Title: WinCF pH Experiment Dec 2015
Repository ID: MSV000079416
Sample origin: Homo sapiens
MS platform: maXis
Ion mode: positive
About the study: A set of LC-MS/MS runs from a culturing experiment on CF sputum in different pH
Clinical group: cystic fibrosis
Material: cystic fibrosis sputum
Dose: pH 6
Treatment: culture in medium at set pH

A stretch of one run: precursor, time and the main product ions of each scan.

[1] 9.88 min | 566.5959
ProductMz: 104.1067,123.1075,135.1144,149.0262,253.2549,265.2673,282.3140,284.2869,286.3035,293.2983,397.2882,425.3944,431.2660,465.5346,492.4023,519.4073,564.4154,564.6103
RelativeIntensity: 13,14,11,11,11,11,18,19,11,12,10,100,11,11,12,15,12,14

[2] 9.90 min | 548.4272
ProductMz: 119.0850,167.0889,196.1331,216.9250,254.2473,267.1528,268.2899,282.2770,283.2786,284.2559,363.1684,488.3851,489.3855,503.3597,508.5440,509.5439,545.4237,548.4262
RelativeIntensity: 6,4,6,5,11,6,7,100,23,10,18,4,5,4,22,8,5,56

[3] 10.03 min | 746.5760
ProductMz: 167.0941,184.0722,184.1055,185.0782,321.2361,449.4550,483.2490,601.5200,603.5323,604.5381,605.5491,606.5536,606.6331,607.4935,666.4961,709.3776,744.5969,744.8134
RelativeIntensity: 4,100,5,4,4,5,5,8,42,21,32,5,4,5,4,4,6,5

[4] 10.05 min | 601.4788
ProductMz: 133.0842,148.9779,272.2957,283.1271,286.3104,287.3137,310.3132,312.2962,321.2395,322.2409,329.2594,339.3213,353.9279,468.4997,581.5390,586.6125,598.8769,601.4760
RelativeIntensity: 7,6,7,7,10,8,8,8,50,23,8,7,6,7,7,7,7,100

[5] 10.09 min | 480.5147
ProductMz: 97.1048,109.1059,127.0032,127.1040,141.0533,147.1212,242.2772,254.1783,254.2817,256.2604,258.2834,263.2366,274.2383,339.2855,408.2308,464.5150,478.4904,480.5161
RelativeIntensity: 5,5,5,5,5,5,9,5,10,8,5,5,5,5,5,6,6,100

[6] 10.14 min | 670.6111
ProductMz: 121.1049,124.0858,125.1258,162.1010,163.0959,165.1131,166.0969,167.1075,197.2379,220.1113,277.1789,337.2703,353.3200,355.2902,412.3777,557.5413,668.6095,670.6117
RelativeIntensity: 10,16,9,10,15,18,29,8,10,8,9,8,9,9,9,9,8,100

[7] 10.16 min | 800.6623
ProductMz: 184.0728,185.0717,264.2672,265.2710,283.2961,308.2803,563.3970,590.5955,602.5908,603.5869,604.5966,620.5977,621.6107,661.6135,662.6406,739.5473,783.6609,798.5424
RelativeIntensity: 100,10,21,9,9,7,9,11,28,16,13,20,22,17,8,11,9,9

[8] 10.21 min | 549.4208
ProductMz: 111.1124,219.1715,254.2461,254.2805,267.1555,268.1750,268.3029,282.2683,282.3112,283.2755,312.2963,322.1985,489.3952,492.5464,508.5461,509.5484,533.5433,547.4241
RelativeIntensity: 12,13,15,35,12,12,18,12,22,29,19,34,20,18,100,18,14,13

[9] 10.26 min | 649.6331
ProductMz: 95.0857,109.1035,139.0910,247.2401,252.2686,253.2699,264.2669,264.3123,265.2698,266.2720,278.1804,282.2769,283.2831,337.2716,631.6134,647.4545,647.5744,647.6318
RelativeIntensity: 6,5,6,6,15,6,100,5,18,6,5,22,6,7,5,9,7,7

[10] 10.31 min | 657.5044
ProductMz: 95.0874,118.0913,124.0868,132.1000,150.0987,153.0577,153.0834,161.1122,166.0984,253.2713,258.2691,287.0679,373.2321,416.3499,537.5281,538.4503,655.4946,657.5035
RelativeIntensity: 16,15,34,27,21,16,16,17,19,15,17,24,16,16,16,19,37,100

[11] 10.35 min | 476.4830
ProductMz: 111.0723,123.1186,125.0721,139.1068,190.1274,196.9555,221.1531,256.2576,284.2928,296.3074,341.1981,389.3059,429.3300,429.3826,435.3578,436.3685,473.3926,476.4818
RelativeIntensity: 17,18,16,15,19,20,16,32,28,18,17,16,26,19,28,18,29,100

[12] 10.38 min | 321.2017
ProductMz: 96.0535,97.0654,136.0921,159.1180,172.0727,178.1387,184.9769,200.0846,213.1099,235.0838,238.1111,277.1258,278.1394,280.1289,281.1680,282.1489,319.1630,319.3062
RelativeIntensity: 62,51,73,47,49,51,53,54,51,53,56,34,100,46,52,74,44,48

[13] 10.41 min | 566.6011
ProductMz: 111.0832,112.0912,264.2690,268.2990,282.3134,283.2811,283.3239,284.2919,286.3092,287.3153,300.2878,503.4441,508.5426,510.5627,511.5687,563.4648,564.4743,564.6079
RelativeIntensity: 30,32,42,45,100,32,41,34,48,29,38,39,27,34,28,28,30,48

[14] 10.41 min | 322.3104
ProductMz: 119.0834,120.0877,124.0764,124.1229,130.0909,133.0987,151.0759,155.1388,211.0891,213.1190,214.1185,219.0570,231.1747,240.1323,263.1494,264.1145,265.1526,322.3106
RelativeIntensity: 10,12,8,7,8,9,9,8,7,8,9,8,9,7,9,8,8,100

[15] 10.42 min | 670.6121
ProductMz: 113.1312,132.0995,136.1085,137.1309,163.1533,167.1780,193.1112,225.0378,263.2365,267.2675,318.2976,339.3000,382.4099,413.4164,448.3660,538.5816,667.4313,670.6122
RelativeIntensity: 14,23,15,13,15,13,19,13,17,13,14,13,23,13,13,16,13,100

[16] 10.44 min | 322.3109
ProductMz: 107.0845,109.0995,110.0593,127.1128,183.1028,205.0048,205.1272,215.1203,216.1361,240.1157,255.1901,265.1428,281.1017,295.1690,303.1460,310.1466,318.7516,322.3120
RelativeIntensity: 10,13,10,9,10,8,10,9,15,10,10,11,10,10,8,10,15,100

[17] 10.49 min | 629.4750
ProductMz: 122.0962,123.0995,124.0864,125.0841,125.1124,148.0893,150.0991,198.1881,217.0808,258.2869,316.1961,365.2646,374.2363,584.4642,626.6580,627.5218,627.5612,629.4758
RelativeIntensity: 12,14,21,23,13,25,20,15,14,16,13,12,12,13,17,13,28,100

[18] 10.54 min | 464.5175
ProductMz: 97.1024,132.1071,161.1302,183.0673,184.2069,201.0669,208.0870,239.0787,251.0742,258.2721,266.1854,275.1663,280.2649,324.2184,329.0436,347.2842,450.5054,464.5164
RelativeIntensity: 14,17,14,18,14,14,14,14,17,15,16,19,15,14,14,14,17,100

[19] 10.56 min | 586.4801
ProductMz: 109.0787,111.0935,126.0927,137.1295,144.1175,146.1027,226.2528,286.3088,305.2607,380.1088,468.5187,492.3697,493.5523,525.4626,527.5564,583.6077,584.6072,586.4813
RelativeIntensity: 14,19,14,15,16,17,17,30,16,18,15,19,14,15,15,42,34,100

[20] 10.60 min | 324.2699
ProductMz: 99.0118,102.0372,109.1013,111.0681,119.0829,123.1166,128.0555,185.0820,194.0979,200.1011,203.1299,230.0327,241.1140,252.1781,277.9499,286.3036,322.2668,324.2709
RelativeIntensity: 6,6,7,7,7,7,7,6,10,7,6,7,7,9,7,8,8,100

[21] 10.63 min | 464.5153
ProductMz: 125.0869,132.1115,141.0997,208.2071,219.2031,226.2521,242.2841,270.3201,273.1580,277.2176,295.2394,307.1556,376.3650,407.2330,435.4863,444.4156,462.4204,464.5161
RelativeIntensity: 11,16,13,11,11,14,40,14,12,12,12,16,13,14,14,13,15,100

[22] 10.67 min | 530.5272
ProductMz: 125.0858,141.1003,172.0937,179.2150,195.0635,197.0872,209.1815,211.1181,247.2405,271.0538,306.3073,436.2785,436.4571,485.4365,486.3408,487.5297,528.5042,528.5523
RelativeIntensity: 13,10,14,10,13,15,12,11,13,9,10,10,9,14,11,9,15,100

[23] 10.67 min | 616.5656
ProductMz: 121.0639,124.0873,154.0955,166.0991,286.3109,307.3090,308.2941,309.3070,325.3215,335.1088,335.3345,336.3214,353.3463,482.5157,570.4631,613.5664,614.5649,616.5654
RelativeIntensity: 25,13,14,28,19,16,20,15,32,15,15,22,19,18,14,18,30,100

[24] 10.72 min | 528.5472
ProductMz: 113.0619,123.0726,123.1145,133.0637,170.9605,254.2791,269.3047,270.2721,273.2994,283.3191,327.1923,480.5162,481.5128,507.5974,525.6044,526.5228,526.5995,528.5487
RelativeIntensity: 8,9,9,11,8,12,11,8,8,9,8,13,9,9,100,9,28,87

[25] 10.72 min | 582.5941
ProductMz: 139.1044,242.2801,254.2820,268.2986,282.3108,283.3162,284.2892,286.3061,310.2994,312.3214,480.5154,492.5511,493.5477,520.5793,521.5872,522.5889,523.6058,582.5947
RelativeIntensity: 35,20,93,44,65,65,27,31,21,29,23,27,28,43,25,54,27,100

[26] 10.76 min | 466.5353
ProductMz: 123.1195,125.0971,125.1327,156.1780,231.2465,240.2664,242.2817,254.2848,268.3053,277.1760,282.3198,287.1738,375.2108,435.4666,450.5078,464.4303,464.5246,466.5359
RelativeIntensity: 3,3,3,3,3,7,5,4,4,3,3,4,3,3,4,3,10,100

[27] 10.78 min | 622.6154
ProductMz: 221.1451,252.2681,253.2736,264.2675,265.2709,266.2751,282.2788,286.3018,316.0576,334.0751,335.0654,465.3963,522.2271,523.2237,524.2291,619.6152,620.4714,620.6014
RelativeIntensity: 5,19,5,100,24,7,26,6,4,5,12,7,10,30,11,11,7,8

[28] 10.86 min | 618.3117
ProductMz: 264.2693,308.2920,315.0554,316.0566,317.0518,326.3267,333.0652,334.0659,335.0594,336.3278,521.2236,522.2252,523.2217,524.2281,577.2789,579.2835,615.6053,616.5641
RelativeIntensity: 10,7,24,9,14,7,53,11,21,12,100,51,55,14,21,11,10,48

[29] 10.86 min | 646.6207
ProductMz: 121.1047,166.0885,216.1326,252.2654,262.2504,263.0937,264.2669,265.2713,280.2601,282.2748,283.2849,518.5806,576.4910,643.3871,643.4868,644.3985,644.5978,646.6257
RelativeIntensity: 10,11,9,18,23,11,100,30,12,22,16,10,16,20,10,10,29,44

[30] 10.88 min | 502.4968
ProductMz: 109.1028,111.1179,130.1611,162.9983,166.0813,221.1894,235.1909,238.2495,239.0971,404.3634,411.2484,416.3803,430.2456,458.3723,499.3579,500.4448,500.5202,502.4942
RelativeIntensity: 35,42,33,40,31,39,34,29,31,30,31,30,30,35,32,32,47,100

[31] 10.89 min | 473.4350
ProductMz: 119.0920,162.0530,172.1120,233.1405,255.1236,267.1893,289.1884,298.2956,328.3778,364.2970,397.2988,464.2947,470.4340,470.5329,471.3156,471.3778,471.4232,473.4330
RelativeIntensity: 9,10,10,9,10,9,13,9,9,11,10,9,12,10,19,23,23,100

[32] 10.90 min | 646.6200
ProductMz: 229.9613,252.2667,253.2706,256.3105,262.2528,264.2683,265.2712,266.2816,280.2625,282.2785,522.5983,576.4938,577.4973,629.6081,643.3981,643.5146,644.6019,646.6281
RelativeIntensity: 10,14,14,9,48,100,34,12,13,28,11,20,20,8,11,9,31,19

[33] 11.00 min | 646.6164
ProductMz: 124.0915,221.1829,250.2525,252.2697,258.2824,262.2515,263.2528,264.2680,265.2703,280.2621,282.2803,283.2901,284.2917,324.3260,426.4018,628.5955,628.6385,644.6080
RelativeIntensity: 7,6,11,15,6,31,11,100,14,13,37,7,8,7,6,8,7,13

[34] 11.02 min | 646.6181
ProductMz: 252.2256,252.2664,262.2520,264.2667,265.2717,266.2763,280.2642,282.2778,282.3064,284.2964,291.9868,296.3237,331.3376,489.5103,628.6113,643.5289,644.6000,646.6268
RelativeIntensity: 7,12,17,100,18,10,11,20,14,10,7,8,7,7,8,8,32,28

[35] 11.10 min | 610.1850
ProductMz: 149.0455,166.0964,221.0817,239.0932,240.0986,266.9954,281.0519,282.0526,285.0102,299.0600,355.0702,356.0670,357.0641,400.9848,415.0359,418.0455,489.0531,607.6552
RelativeIntensity: 31,18,36,37,17,14,26,27,17,34,100,31,13,13,19,14,17,18

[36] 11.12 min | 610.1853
ProductMz: 147.0678,149.0431,221.0818,222.0840,239.0917,266.9994,268.9967,281.0499,285.0097,286.3077,299.0634,300.0621,355.0700,356.0703,357.0637,415.0369,420.0035,489.0620
RelativeIntensity: 21,28,28,15,34,13,12,22,41,16,19,14,100,34,21,18,13,12

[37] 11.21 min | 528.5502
ProductMz: 109.0909,133.0890,143.0809,167.1440,252.2603,254.2835,282.3097,417.3979,507.5267,507.5620,524.6003,525.6048,526.5375,526.6008,528.5453
RelativeIntensity: 5,4,4,4,4,5,9,5,5,5,6,100,10,21,35

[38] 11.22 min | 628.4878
ProductMz: 132.1002,166.1074,209.1091,264.2668,297.0770,363.3555,408.4380,429.4447,494.5239,510.5676,560.4991,561.5020,562.5001,563.5047,590.3367,625.6013,626.6618,628.4935
RelativeIntensity: 8,6,8,7,6,6,6,6,7,6,100,36,21,10,7,6,7,6

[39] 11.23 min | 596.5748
ProductMz: 110.1088,122.0979,123.0928,177.1133,242.2797,252.2712,264.2690,264.3156,282.2784,284.2912,311.2961,339.2921,492.5459,495.5863,575.5355,577.5682,593.5442,594.6555
RelativeIntensity: 14,16,24,15,15,35,100,16,37,23,50,20,23,15,17,16,24,73

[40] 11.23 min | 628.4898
ProductMz: 117.0936,124.0895,165.1166,244.9419,254.2380,277.2185,291.1793,423.3699,444.0735,447.4060,510.5594,511.5836,560.5016,560.5759,561.5051,564.3365,571.4772,626.6002
RelativeIntensity: 9,10,9,8,10,9,8,8,10,8,10,10,100,11,46,8,10,12

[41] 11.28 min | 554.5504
ProductMz: 226.2476,254.2807,255.2785,270.2766,270.3069,271.2787,282.3145,283.2607,283.3163,288.2842,298.3065,311.2919,492.5482,493.5482,511.5531,551.6136,552.6108,554.5481
RelativeIntensity: 19,60,15,76,15,36,100,17,33,18,27,60,24,27,15,33,23,65

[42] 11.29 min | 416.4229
ProductMz: 118.0851,120.0547,153.1269,163.0005,176.1409,190.1222,264.2625,277.1057,279.1446,282.0885,295.0146,315.2503,335.1555,359.3048,360.2739,386.1905,414.3655,416.4246
RelativeIntensity: 8,9,7,10,6,7,8,11,7,8,7,8,8,8,7,8,7,100

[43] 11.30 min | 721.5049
ProductMz: 184.0711,307.1907,310.2995,339.2859,361.2701,551.3263,552.3347,577.5172,578.5204,607.3893,608.3914,663.4584,664.4542,666.4764,685.4340,718.8120,719.4897,719.8315
RelativeIntensity: 100,22,23,22,36,31,23,50,65,75,38,34,32,26,62,37,27,39

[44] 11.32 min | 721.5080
ProductMz: 95.0895,184.0704,551.3240,552.3308,577.5178,578.5168,579.5208,607.3901,608.3936,609.4037,663.4540,664.4559,665.4510,685.4370,718.5234,719.5450,719.6269,719.8162
RelativeIntensity: 10,19,39,22,13,12,11,82,33,12,59,31,12,100,10,10,10,15

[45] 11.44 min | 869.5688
ProductMz: 124.0856,150.0653,165.1109,166.0950,201.0781,202.1174,203.1180,204.1199,205.1084,206.1243,207.1221,207.1632,208.1060,208.8949,209.1047,209.1396,210.1129,686.5825
RelativeIntensity: 7,11,26,7,9,13,7,11,12,12,100,5,38,5,44,7,8,5

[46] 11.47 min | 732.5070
ProductMz: 95.0871,98.0702,184.0362,184.0693,221.1109,255.2233,287.0537,353.0152,358.8360,507.5329,592.5777,613.4857,663.4382,686.4532,687.4337,688.4396,688.5920,689.4567
RelativeIntensity: 8,10,12,59,8,10,9,9,8,8,8,10,11,8,75,100,9,18

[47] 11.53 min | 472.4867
ProductMz: 102.0534,116.0719,117.0763,118.0916,223.0108,298.3075,326.1580,335.1627,341.3255,358.3354,359.3431,469.3748,469.5422,470.3141,470.3782,470.4235,470.5503,472.4862
RelativeIntensity: 5,15,6,5,5,12,5,5,9,7,5,6,27,5,16,6,9,100

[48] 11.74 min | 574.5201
ProductMz: 127.0908,179.1837,212.1223,221.1397,226.9540,246.1984,283.1594,308.2808,312.2954,327.1802,329.1537,390.4547,392.2677,441.3522,571.5110,571.6006,572.5284,574.5172
RelativeIntensity: 16,16,16,14,13,19,16,13,13,20,13,13,15,17,13,12,14,100

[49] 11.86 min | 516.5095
ProductMz: 94.0664,107.0899,109.0615,118.0652,124.0888,136.1191,196.1411,232.2080,254.2595,257.2887,264.2600,268.2924,282.3210,283.3073,321.2388,513.5731,514.5320,516.5157
RelativeIntensity: 12,10,10,10,9,10,10,10,11,9,11,14,10,14,9,21,100,23

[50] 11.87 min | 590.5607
ProductMz: 132.1089,155.1773,181.0870,264.2647,284.2937,306.2855,307.2664,313.1628,321.2744,322.1979,328.9126,526.5358,548.4081,563.6522,588.1244,588.5375,588.5930,590.5661
RelativeIntensity: 21,15,19,17,26,16,24,15,18,16,15,18,19,22,18,14,17,100

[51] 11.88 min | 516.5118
ProductMz: 94.0628,119.0871,180.1736,191.1730,237.2185,240.2734,247.0676,254.2422,262.2555,272.2945,285.3292,291.1613,309.1692,477.2583,496.1867,513.5716,514.5309,516.5184
RelativeIntensity: 9,12,10,11,9,11,9,12,11,8,8,9,9,9,10,42,100,29

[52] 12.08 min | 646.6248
ProductMz: 124.0402,148.0863,153.0944,162.0496,167.0322,190.1352,197.2174,252.2805,264.2640,302.3246,374.2463,374.3271,447.4167,630.6018,644.5683,644.6263,644.6395,646.6294
RelativeIntensity: 13,11,13,13,10,11,12,11,14,10,12,14,11,12,23,11,11,100

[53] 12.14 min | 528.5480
ProductMz: 130.1590,132.1076,163.1533,219.2072,252.1981,263.1979,267.2545,267.2913,268.2695,268.2955,272.2975,393.2834,486.3546,508.5522,525.6050,526.5257,526.5919,528.5506
RelativeIntensity: 9,11,10,9,11,9,8,9,11,11,9,9,8,11,75,18,37,100

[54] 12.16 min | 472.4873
ProductMz: 111.1165,121.0982,135.0227,135.1243,174.0838,193.1605,216.9215,227.2652,258.2756,270.3077,275.2359,286.3450,287.1698,295.1890,361.3541,435.3400,469.5475,472.4863
RelativeIntensity: 5,5,5,6,6,5,5,5,5,6,5,6,5,5,5,6,8,100

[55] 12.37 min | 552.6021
ProductMz: 226.2494,254.2837,255.2821,257.2664,265.2636,266.2813,268.2966,270.3110,282.3133,283.3163,296.3217,464.5226,492.5478,493.5528,494.5636,520.5760,534.5586,550.6256
RelativeIntensity: 11,28,10,10,12,17,18,18,84,28,19,14,41,12,14,11,48,100

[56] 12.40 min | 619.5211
ProductMz: 123.1159,124.1215,159.1150,166.0962,197.1522,252.2659,254.2388,256.8223,264.2636,265.2691,282.2758,283.2693,518.4996,520.6111,603.6214,617.4233,617.5786,619.5191
RelativeIntensity: 14,16,20,28,15,24,15,19,30,19,21,17,16,15,18,17,15,100

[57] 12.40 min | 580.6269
ProductMz: 254.2830,255.2826,256.2544,267.1150,282.3128,283.3188,284.2880,298.3073,310.3055,311.2929,452.4699,492.5455,520.5731,521.5746,522.5861,577.5253,578.6238,578.6631
RelativeIntensity: 61,20,17,18,100,32,40,25,17,17,17,57,31,21,20,26,26,19

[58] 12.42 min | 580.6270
ProductMz: 112.1201,254.2839,255.2882,282.3139,283.3152,284.2922,297.3315,298.3061,311.2925,452.4781,492.5471,493.5575,510.5609,520.5812,521.5810,577.6198,578.5813,578.6508
RelativeIntensity: 16,82,20,100,26,17,16,50,48,22,54,18,18,47,21,20,22,22

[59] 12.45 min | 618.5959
ProductMz: 124.0863,166.0998,192.0812,264.2676,284.2912,306.3305,313.2738,341.3117,342.3261,494.5642,502.3802,508.1032,520.3378,520.5691,616.3515,616.5226,616.5853,618.6008
RelativeIntensity: 31,73,33,100,28,30,48,42,33,29,27,31,34,27,39,64,34,66

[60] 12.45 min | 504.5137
ProductMz: 109.0991,118.0698,162.9926,165.1110,167.9251,253.0689,266.2823,283.2711,286.3045,299.0054,322.2451,329.2091,425.3507,457.3664,457.4139,490.5442,501.5299,504.5129
RelativeIntensity: 18,21,20,18,19,16,22,15,18,18,20,18,16,20,16,15,19,100

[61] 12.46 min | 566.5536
ProductMz: 236.2340,240.2646,252.2663,264.2663,265.2689,268.2948,282.2758,282.3120,283.2798,283.3177,284.2917,292.2999,520.5798,521.5826,548.5737,564.6071
RelativeIntensity: 4,5,7,100,27,5,22,31,9,9,7,4,41,13,8,6

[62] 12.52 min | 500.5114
ProductMz: 109.0985,122.0990,145.1394,155.1347,192.1270,193.0042,243.2843,255.1177,270.2467,283.2729,440.3157,484.4836,497.4983,497.5732,498.3519,498.4921,498.5719,500.5151
RelativeIntensity: 13,11,10,11,13,11,11,10,11,10,12,10,11,100,10,11,51,74

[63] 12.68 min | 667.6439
ProductMz: 190.0455,252.2707,264.2671,265.2714,282.2754,283.2700,294.3152,384.3851,385.3888,483.3854,494.5581,510.5580,512.5684,538.6163,619.6246,631.6213,648.6279,650.6418
RelativeIntensity: 6,20,100,20,26,9,6,9,10,6,7,7,9,8,7,9,11,11

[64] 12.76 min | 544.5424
ProductMz: 135.0057,200.2268,209.1167,216.9302,254.2760,256.2977,282.2758,283.2769,283.3271,375.2846,389.2377,423.3590,426.3972,449.0403,489.2395,541.5988,542.5635,544.5441
RelativeIntensity: 13,13,18,13,14,14,17,14,26,14,13,13,13,15,13,26,100,40

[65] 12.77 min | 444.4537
ProductMz: 123.0766,139.0783,158.9642,175.1231,183.0567,209.1083,230.1428,264.1514,271.1961,286.3099,307.1306,345.1892,374.2959,377.1976,391.2723,400.2099,442.4471,444.4541
RelativeIntensity: 11,10,8,9,9,9,8,7,8,8,13,9,9,7,8,8,11,100

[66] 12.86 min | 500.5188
ProductMz: 497.5764,498.5794,500.5179
RelativeIntensity: 100,20,68

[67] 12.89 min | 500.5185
ProductMz: 205.1040,235.0166,496.5764,497.5748,498.5797,500.5199
RelativeIntensity: 5,4,5,100,21,49

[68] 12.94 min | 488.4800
ProductMz: 104.0167,109.1034,123.1234,125.0833,135.0040,151.1138,163.1476,176.0827,176.1275,179.1773,216.9751,236.0323,256.1620,353.1735,390.2639,479.4940,485.5379,486.5040
RelativeIntensity: 10,8,7,7,7,10,7,7,8,8,9,7,6,8,7,9,8,100

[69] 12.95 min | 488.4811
ProductMz: 112.0846,118.0873,125.0708,141.0906,190.1250,214.0831,244.1242,286.2205,346.2073,359.3803,379.2253,403.3918,417.2968,432.2057,439.3311,441.3836,470.2283,486.5066
RelativeIntensity: 10,10,10,8,9,9,20,8,8,8,9,9,8,8,8,9,8,100

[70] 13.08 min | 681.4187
ProductMz: 117.0933,133.0889,158.9696,173.0786,186.1246,190.1738,213.1151,325.0716,327.0664,381.1384,382.1397,383.1367,402.2178,437.1967,482.5293,537.4867,679.6586,681.4199
RelativeIntensity: 8,8,7,12,10,7,9,13,7,26,11,12,8,15,9,11,8,100

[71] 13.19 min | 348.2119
ProductMz: 117.0563,124.0866,148.0859,149.0897,163.1468,165.1158,166.0902,187.1260,189.1162,206.0606,206.1400,207.1235,209.0966,230.1382,231.1388,232.1305,248.1531,272.1532
RelativeIntensity: 8,10,43,13,7,8,7,7,7,7,11,12,8,100,7,9,8,8

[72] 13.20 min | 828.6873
ProductMz: 163.9578,184.0712,185.0744,264.2652,265.2747,282.2730,494.5653,551.4976,630.6135,631.6168,632.6152,648.6264,649.6323,650.6104,811.6819,825.6363
RelativeIntensity: 7,100,5,16,5,5,11,5,15,7,9,14,7,5,5,7

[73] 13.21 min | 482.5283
ProductMz: 209.1170,223.8925,226.2514,230.2461,254.2813,255.1249,255.2915,258.2759,259.2815,282.3138,286.3074,312.3263,368.4002,401.2327,464.5151,465.5345,480.5469,482.5276
RelativeIntensity: 3,3,9,6,21,4,3,8,3,3,3,5,3,2,13,3,4,100

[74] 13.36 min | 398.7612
ProductMz: 104.1071,184.0747,252.1212,256.0024,264.2639,266.9057,295.1959,313.2038,314.2083,319.1936,320.1953,321.2125,331.2150,337.2024,338.2041,339.2172,340.2207,370.2408
RelativeIntensity: 12,16,11,17,19,12,13,15,11,57,29,18,18,100,15,27,12,13
